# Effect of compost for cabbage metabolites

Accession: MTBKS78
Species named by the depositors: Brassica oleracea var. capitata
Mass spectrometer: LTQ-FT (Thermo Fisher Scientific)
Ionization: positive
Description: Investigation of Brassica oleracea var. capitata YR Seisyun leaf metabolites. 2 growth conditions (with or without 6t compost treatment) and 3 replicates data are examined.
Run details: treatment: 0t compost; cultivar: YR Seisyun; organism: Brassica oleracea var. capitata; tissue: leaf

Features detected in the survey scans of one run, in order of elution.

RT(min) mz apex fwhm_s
51.09 768.547 1.5e4 33
51.09 311.994 1.3e4 73
51.09 1060.682 1.1e4 38
51.09 611.167 1.1e4 16
51.09 1124.794 9.8e3 19
51.12 308.000 4.4e4 32
51.12 1102.770 8.3e3 30
51.15 430.371 1.9e4 45
51.15 359.751 1.4e4 8
51.17 381.035 4.4e4 6
51.17 1359.807 1.5e4 19
51.17 924.272 1.4e4 15
51.17 878.548 1.3e4 10
51.17 1085.694 1.2e4 35
51.17 378.018 1.2e4 20
51.17 609.238 1.2e4 42
51.17 378.048 1.1e4 74
51.17 999.287 1.1e4 7
51.17 1287.173 1.1e4 17
51.20 189.018 1.9e4 28
51.20 494.120 1.0e4 40
51.20 852.249 9.9e3 40
51.20 926.271 8.7e3 8
51.26 188.019 3.6e4 42
51.26 336.326 2.8e4 17
51.26 968.593 1.5e4 17
51.26 639.281 1.5e4 7
51.26 235.186 1.1e4 31
51.28 309.997 3.4e4 26
51.28 1066.641 1.9e4 74
51.28 236.180 1.6e4 42
51.28 777.233 1.5e4 55
51.28 1101.764 1.2e4 61
51.31 658.510 2.6e4 15
51.34 117.589 1.8e4 57
51.34 1177.697 1.5e4 29
51.34 378.019 1.2e4 9
51.34 366.286 1.1e4 21
51.37 308.002 4.1e4 10
51.37 376.022 1.9e4 19
